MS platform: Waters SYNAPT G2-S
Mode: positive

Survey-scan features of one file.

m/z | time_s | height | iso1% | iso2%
499.153 | 246 | 1.6e3 | - | -
829.662 | 246 | 1.5e3 | - | -
794.506 | 246 | 1.5e3 | - | -
519.179 | 246 | 1.5e3 | - | -
707.124 | 246 | 1.5e3 | - | -
701.406 | 246 | 1.5e3 | - | -
841.664 | 246 | 1.3e3 | - | -
389.681 | 246 | 1.2e3 | - | -
557.223 | 246 | 1.2e3 | - | -
782.146 | 246 | 1.2e3 | - | -
507.248 | 251 | 6.5e3 | 31 | -
296.064 | 251 | 5.8e3 | - | -
578.235 | 251 | 5.3e3 | 24 | -
563.222 | 251 | 4.1e3 | - | -
750.560 | 251 | 2.9e3 | - | -
431.275 | 251 | 2.8e3 | - | -
726.100 | 251 | 2.3e3 | - | -
843.676 | 251 | 2.2e3 | - | -
576.341 | 251 | 1.9e3 | - | -
815.649 | 251 | 1.5e3 | - | -
634.193 | 251 | 1.4e3 | - | -
533.339 | 251 | 1.3e3 | - | -
125.072 | 251 | 1.2e3 | - | -
166.073 | 254 | 2.8e3 | - | -
708.125 | 254 | 2.5e3 | - | -
552.277 | 254 | 2.2e3 | - | -
726.095 | 254 | 2.2e3 | - | -
652.164 | 254 | 1.3e3 | - | -
540.362 | 254 | 1.3e3 | - | -
212.237 | 254 | 1.2e3 | - | -
112.051 | 254 | 1.1e3 | - | -
459.474 | 254 | 1.1e3 | - | -
254.117 | 259 | 6.2e3 | - | -
476.311 | 259 | 1.4e3 | - | -
293.226 | 259 | 1.1e3 | - | -
149.024 | 259 | 1.1e3 | - | -
183.116 | 259 | 9.7e2 | - | -
360.274 | 263 | 6.1e3 | - | -
209.132 | 263 | 3.9e3 | - | -
483.278 | 263 | 1.8e3 | - | -
518.231 | 263 | 1.7e3 | - | -
721.494 | 263 | 1.6e3 | - | -
650.171 | 263 | 1.4e3 | - | -
339.259 | 263 | 1.2e3 | - | -
213.163 | 263 | 1.1e3 | - | -
779.149 | 268 | 3.2e3 | - | -
596.296 | 268 | 1.9e3 | 42 | -
618.258 | 268 | 1.1e3 | - | -
349.183 | 268 | 8.2e2 | - | -
487.506 | 268 | 7.6e2 | - | -
137.318 | 272 | 2.1e3 | - | -
707.131 | 272 | 1.8e3 | - | -
196.984 | 272 | 1.7e3 | - | -
295.054 | 272 | 1.5e3 | - | -
358.258 | 272 | 1.4e3 | - | -
335.665 | 272 | 9.8e2 | - | -
634.254 | 275 | 6.4e3 | 39 | 27
311.031 | 275 | 5.6e3 | - | -
618.276 | 275 | 2.7e3 | 53 | -
137.194 | 275 | 2.1e3 | - | -
556.264 | 275 | 1.6e3 | - | -
348.325 | 275 | 1.5e3 | - | -
219.036 | 275 | 1.3e3 | - | -
137.270 | 275 | 1.2e3 | - | -
137.028 | 275 | 1.1e3 | - | -
441.339 | 275 | 1.0e3 | - | -
450.264 | 275 | 8.2e2 | - | -
212.958 | 280 | 3.4e3 | - | -
240.269 | 280 | 2.9e3 | - | -
497.240 | 280 | 2.6e3 | - | -
293.074 | 280 | 2.3e3 | - | -
271.092 | 280 | 1.8e3 | - | -
731.132 | 280 | 1.8e3 | - | -
122.024 | 280 | 1.7e3 | - | -
701.413 | 280 | 1.3e3 | - | -
417.340 | 280 | 1.2e3 | - | -
437.313 | 280 | 1.1e3 | - | -
200.966 | 280 | 1.0e3 | - | -
465.344 | 280 | 8.4e2 | - | -
309.048 | 284 | 5.4e3 | - | -
234.068 | 284 | 3.1e3 | - | -
116.107 | 284 | 2.7e3 | - | -
541.258 | 284 | 2.2e3 | - | -
386.276 | 284 | 1.5e3 | - | -
226.038 | 284 | 1.3e3 | - | -
346.309 | 284 | 1.3e3 | - | -
483.320 | 284 | 1.1e3 | - | -
651.532 | 284 | 9.2e2 | - | -
291.048 | 289 | 3.0e3 | - | -
464.313 | 289 | 2.7e3 | - | -
402.356 | 289 | 9.5e2 | - | -
575.499 | 289 | 9.1e2 | - | -
784.510 | 289 | 8.6e2 | - | -
283.263 | 289 | 8.4e2 | - | -
261.131 | 289 | 7.8e2 | - | -
124.025 | 289 | 7.7e2 | - | -
550.627 | 292 | 3.4e3 | 49 | -
117.055 | 292 | 2.6e3 | - | -
139.098 | 292 | 2.5e3 | - | -
175.002 | 292 | 1.7e3 | - | -
666.430 | 292 | 1.2e3 | - | -
184.181 | 292 | 1.1e3 | - | -
167.154 | 292 | 9.8e2 | - | -
139.123 | 292 | 7.9e2 | - | -
361.365 | 297 | 3.2e3 | - | -
762.216 | 297 | 2.6e3 | - | -
228.102 | 297 | 1.9e3 | - | -
212.106 | 297 | 1.6e3 | - | -
368.424 | 297 | 1.5e3 | - | -
285.334 | 297 | 1.5e3 | - | -
752.239 | 297 | 1.4e3 | - | -
371.226 | 297 | 1.4e3 | - | -
125.107 | 297 | 1.2e3 | - | -
177.112 | 297 | 1.0e3 | - | -
564.355 | 297 | 9.8e2 | - | -
430.389 | 297 | 9.6e2 | - | -
128.063 | 297 | 8.5e2 | - | -
722.507 | 301 | 3.0e3 | 29 | -
196.112 | 301 | 1.5e3 | - | -
206.117 | 301 | 1.4e3 | - | -
269.266 | 301 | 1.2e3 | - | -
837.234 | 301 | 1.1e3 | - | -
199.180 | 301 | 9.0e2 | - | -
133.064 | 301 | 8.2e2 | - | -
759.556 | 301 | 6.8e2 | - | -
596.298 | 304 | 5.9e3 | 38 | -
336.069 | 304 | 4.5e3 | - | -
563.263 | 304 | 3.7e3 | - | -
225.123 | 304 | 2.3e3 | - | -
252.109 | 304 | 1.9e3 | - | -
149.046 | 304 | 1.8e3 | - | -
540.366 | 304 | 1.6e3 | - | -
786.598 | 304 | 1.6e3 | - | -
432.280 | 304 | 1.6e3 | - | -
243.944 | 304 | 1.5e3 | - | -
616.390 | 304 | 1.5e3 | - | -
552.307 | 304 | 1.4e3 | - | -
243.134 | 304 | 1.3e3 | - | -
631.346 | 304 | 1.3e3 | - | -
250.093 | 304 | 9.5e2 | - | -
221.138 | 304 | 7.9e2 | - | -
268.103 | 309 | 7.1e3 | - | -
373.273 | 309 | 5.8e3 | - | -
297.123 | 309 | 5.5e3 | - | -
194.067 | 309 | 4.9e3 | - | -
165.065 | 309 | 4.0e3 | - | -
310.201 | 309 | 3.6e3 | - | -
347.183 | 309 | 3.2e3 | - | -
137.095 | 309 | 3.2e3 | - | -
760.580 | 309 | 2.9e3 | 42 | -
137.064 | 309 | 2.7e3 | - | -
217.910 | 309 | 2.6e3 | - | -
297.218 | 309 | 2.2e3 | - | -
431.275 | 309 | 2.2e3 | - | -
660.415 | 309 | 1.9e3 | - | -
447.250 | 309 | 1.7e3 | - | -
285.098 | 309 | 1.4e3 | - | -
201.112 | 309 | 1.3e3 | - | -
328.210 | 309 | 1.2e3 | - | -
325.212 | 309 | 1.1e3 | - | -
207.033 | 309 | 1.1e3 | - | -
763.218 | 309 | 1.0e3 | - | -
119.087 | 309 | 9.9e2 | - | -
307.202 | 309 | 9.2e2 | - | -
563.221 | 309 | 9.0e2 | - | -
152.107 | 309 | 8.4e2 | - | -
603.531 | 309 | 7.5e2 | - | -
209.154 | 313 | 6.4e3 | 21 | -
315.133 | 313 | 6.0e3 | - | -
399.126 | 313 | 5.7e3 | - | -
402.125 | 313 | 4.8e3 | - | -
113.035 | 313 | 4.7e3 | - | -
243.087 | 313 | 3.7e3 | - | -
663.451 | 313 | 3.7e3 | 42 | -
429.087 | 313 | 3.4e3 | 42 | 39
640.400 | 313 | 3.3e3 | - | -
302.196 | 313 | 3.2e3 | - | -
314.150 | 313 | 3.2e3 | - | -
836.234 | 313 | 2.4e3 | - | -
112.896 | 313 | 1.8e3 | - | -
512.335 | 313 | 1.7e3 | - | -
252.171 | 313 | 1.6e3 | - | -
678.360 | 313 | 1.6e3 | - | -
787.601 | 313 | 1.6e3 | 62 | -
282.051 | 313 | 1.6e3 | - | -
476.304 | 313 | 1.5e3 | - | -
517.213 | 313 | 1.5e3 | - | -
503.106 | 313 | 1.4e3 | - | -
159.117 | 313 | 1.2e3 | - | -
306.306 | 313 | 1.1e3 | - | -
342.017 | 313 | 9.5e2 | - | -
283.047 | 313 | 9.3e2 | - | -
237.162 | 313 | 9.2e2 | - | -
266.999 | 313 | 8.8e2 | - | -
523.470 | 313 | 8.2e2 | - | -
504.107 | 313 | 8.1e2 | - | -
213.124 | 313 | 8.0e2 | - | -
252.196 | 313 | 8.0e2 | - | -
298.097 | 313 | 7.8e2 | - | -
286.310 | 313 | 7.2e2 | - | -
343.012 | 313 | 6.6e2 | - | -
268.263 | 318 | 6.3e3 | - | -
324.325 | 318 | 3.6e3 | - | -
296.294 | 318 | 2.9e3 | 24 | -
343.295 | 318 | 2.6e3 | - | -
181.170 | 318 | 2.1e3 | - | -
371.326 | 318 | 1.8e3 | - | -
258.182 | 318 | 1.8e3 | - | -
427.388 | 318 | 1.4e3 | - | -
394.189 | 318 | 1.2e3 | - | -
158.129 | 318 | 1.1e3 | - | -
212.201 | 318 | 1.0e3 | - | -
204.113 | 318 | 9.9e2 | - | -
399.357 | 318 | 9.6e2 | - | -
666.381 | 318 | 9.6e2 | - | -
280.191 | 318 | 8.7e2 | - | -
236.165 | 318 | 8.6e2 | - | -
459.282 | 318 | 8.5e2 | - | -
301.216 | 318 | 6.6e2 | - | -
562.325 | 322 | 7.0e3 | - | -
227.139 | 322 | 5.4e3 | - | -
592.262 | 322 | 5.1e3 | - | -
606.294 | 322 | 5.0e3 | - | -
796.522 | 322 | 4.9e3 | 54 | -
560.308 | 322 | 4.6e3 | - | -
330.226 | 322 | 3.4e3 | - | -
100.076 | 322 | 3.4e3 | - | -
688.342 | 322 | 3.0e3 | - | -
311.236 | 322 | 2.9e3 | - | -
465.239 | 322 | 2.6e3 | - | -
189.135 | 322 | 2.4e3 | - | -
843.680 | 322 | 2.3e3 | - | -
824.553 | 322 | 2.3e3 | - | -
844.521 | 322 | 2.2e3 | - | -
334.085 | 322 | 2.2e3 | - | -
293.225 | 322 | 1.4e3 | - | -
406.378 | 322 | 1.4e3 | - | -
568.263 | 326 | 5.8e3 | - | -
634.254 | 326 | 5.3e3 | - | -
381.250 | 326 | 4.7e3 | - | -
644.374 | 326 | 3.8e3 | - | -
664.344 | 326 | 3.7e3 | - | -
258.170 | 326 | 3.4e3 | - | -
308.185 | 326 | 2.9e3 | - | -
393.158 | 326 | 2.6e3 | - | -
284.137 | 326 | 2.6e3 | - | -
354.300 | 326 | 2.5e3 | - | -
374.273 | 326 | 1.8e3 | - | -
409.281 | 326 | 1.7e3 | - | -
845.690 | 326 | 1.6e3 | - | -
416.301 | 326 | 1.2e3 | - | -
170.165 | 326 | 1.2e3 | - | -
184.181 | 326 | 1.2e3 | - | -
602.221 | 326 | 1.1e3 | - | -
268.163 | 326 | 1.0e3 | - | -
399.252 | 326 | 1.0e3 | - | -
369.382 | 326 | 9.6e2 | - | -
537.164 | 326 | 9.2e2 | - | -
225.160 | 326 | 8.7e2 | - | -
214.253 | 326 | 8.1e2 | - | -
209.201 | 326 | 7.8e2 | - | -
660.405 | 326 | 7.0e2 | - | -
629.305 | 330 | 3.3e3 | - | -
751.230 | 330 | 3.0e3 | - | -
318.226 | 330 | 2.4e3 | - | -
326.378 | 330 | 2.3e3 | - | -
542.325 | 330 | 1.7e3 | - | -
305.158 | 330 | 1.4e3 | - | -
506.285 | 330 | 1.3e3 | - | -
464.276 | 330 | 1.1e3 | - | -
135.118 | 330 | 6.7e2 | - | -
522.598 | 330 | 5.7e2 | - | -
627.290 | 334 | 6.1e3 | - | -
441.238 | 334 | 5.9e3 | 31 | -
683.254 | 334 | 3.2e3 | - | -
524.372 | 334 | 1.7e3 | - | -
237.196 | 334 | 1.1e3 | - | -
263.138 | 334 | 1.0e3 | - | -
317.063 | 339 | 6.5e3 | - | -
363.286 | 339 | 6.5e3 | 21 | -
155.011 | 339 | 6.2e3 | - | -
421.270 | 339 | 6.2e3 | - | -
335.073 | 339 | 5.9e3 | - | -
544.265 | 339 | 5.4e3 | 28 | -
302.218 | 339 | 3.4e3 | - | -
616.344 | 339 | 3.3e3 | - | -
125.108 | 339 | 3.2e3 | - | -
429.320 | 339 | 3.2e3 | - | -
601.334 | 339 | 2.4e3 | - | -
374.253 | 339 | 2.1e3 | - | -
203.179 | 339 | 1.9e3 | - | -
271.241 | 339 | 1.8e3 | - | -
343.263 | 339 | 1.4e3 | - | -
185.132 | 339 | 1.3e3 | - | -
172.059 | 339 | 1.3e3 | - | -
171.116 | 339 | 1.1e3 | - | -
245.226 | 339 | 9.3e2 | - | -
372.235 | 339 | 8.2e2 | - | -
121.102 | 339 | 8.2e2 | - | -
175.148 | 339 | 7.2e2 | - | -
120.081 | 342 | 2.0e3 | - | -
359.257 | 342 | 1.5e3 | - | -
184.170 | 342 | 1.3e3 | - | -
173.132 | 342 | 1.0e3 | - | -
305.185 | 342 | 9.1e2 | - | -
306.218 | 342 | 8.8e2 | - | -
487.507 | 342 | 6.6e2 | - | -
601.275 | 347 | 3.1e3 | - | -
102.092 | 347 | 2.7e3 | - | -
323.196 | 347 | 2.3e3 | - | -
619.285 | 347 | 2.0e3 | - | -
304.175 | 347 | 1.9e3 | - | -
414.151 | 347 | 1.7e3 | - | -
569.307 | 347 | 1.5e3 | - | -
657.242 | 347 | 1.2e3 | - | -
267.209 | 347 | 9.1e2 | - | -
659.404 | 347 | 8.8e2 | - | -
349.184 | 347 | 7.3e2 | - | -
206.118 | 347 | 7.3e2 | - | -
256.964 | 347 | 6.8e2 | - | -
331.209 | 347 | 6.5e2 | - | -
277.191 | 347 | 6.4e2 | - | -
166.087 | 347 | 5.4e2 | - | -
337.273 | 351 | 5.8e3 | - | -
207.113 | 351 | 4.3e3 | - | -
635.255 | 351 | 2.9e3 | - | -
633.354 | 351 | 2.6e3 | - | -
393.239 | 351 | 2.1e3 | - | -
209.173 | 351 | 1.8e3 | - | -
551.296 | 351 | 1.2e3 | - | -
520.328 | 351 | 1.2e3 | - | -
388.393 | 351 | 9.6e2 | - | -
270.217 | 351 | 8.4e2 | - | -
170.129 | 351 | 7.9e2 | - | -
295.074 | 356 | 6.9e3 | - | -
271.074 | 356 | 6.7e3 | - | -
721.504 | 356 | 6.5e3 | - | -
166.032 | 356 | 5.8e3 | - | -
633.240 | 356 | 5.0e3 | - | -
225.069 | 356 | 4.5e3 | - | -
428.193 | 356 | 3.1e3 | - | -
249.134 | 356 | 2.8e3 | - | -
472.220 | 356 | 2.5e3 | - | -
322.212 | 356 | 2.4e3 | - | -
516.246 | 356 | 1.9e3 | - | -
227.048 | 356 | 1.7e3 | - | -
560.271 | 356 | 1.4e3 | - | -
325.211 | 356 | 8.7e2 | - | -
140.002 | 356 | 6.5e2 | - | -
118.087 | 359 | 5.5e3 | - | -
384.167 | 359 | 3.6e3 | - | -
258.279 | 359 | 3.2e3 | - | -
146.027 | 359 | 2.3e3 | - | -
510.177 | 359 | 1.4e3 | - | -
111.092 | 359 | 1.1e3 | - | -
276.158 | 359 | 1.1e3 | - | -
149.024 | 359 | 1.1e3 | - | -
283.174 | 359 | 1.0e3 | - | -
273.167 | 359 | 9.5e2 | - | -
124.025 | 359 | 9.2e2 | - | -
319.174 | 359 | 8.6e2 | - | -
282.051 | 359 | 7.7e2 | - | -
195.123 | 359 | 6.5e2 | - | -
162.092 | 359 | 5.9e2 | - | -
266.138 | 363 | 4.5e3 | - | -
230.248 | 363 | 4.1e3 | 19 | -
309.217 | 363 | 2.9e3 | - | -
155.082 | 363 | 2.8e3 | - | -
551.307 | 363 | 2.1e3 | - | -
224.128 | 363 | 1.6e3 | - | -
182.190 | 363 | 1.4e3 | - | -
377.965 | 363 | 1.2e3 | - | -
226.143 | 363 | 1.2e3 | - | -
261.130 | 363 | 1.1e3 | - | -
114.894 | 363 | 9.0e2 | - | -
239.147 | 363 | 8.7e2 | - | -
185.044 | 363 | 8.0e2 | - | -
294.206 | 363 | 6.9e2 | - | -
219.187 | 363 | 6.8e2 | - | -
231.086 | 368 | 2.4e3 | - | -
365.156 | 368 | 2.2e3 | - | -
116.071 | 368 | 1.6e3 | - | -
752.231 | 368 | 1.5e3 | - | -
129.055 | 368 | 1.5e3 | - | -
246.124 | 368 | 1.3e3 | - | -
194.118 | 368 | 1.2e3 | - | -
780.147 | 368 | 1.0e3 | - | -
139.123 | 368 | 9.5e2 | - | -
613.228 | 368 | 8.9e2 | - | -
233.078 | 368 | 8.7e2 | - | -
763.219 | 368 | 7.5e2 | - | -
673.337 | 368 | 7.2e2 | - | -
164.128 | 368 | 7.0e2 | - | -
133.064 | 368 | 6.2e2 | - | -
577.366 | 368 | 6.1e2 | - | -
608.235 | 371 | 7.1e3 | 23 | -
648.295 | 371 | 6.0e3 | - | -
552.270 | 371 | 6.0e3 | 29 | -
173.129 | 371 | 5.4e3 | 12 | -
385.273 | 371 | 5.2e3 | 27 | -
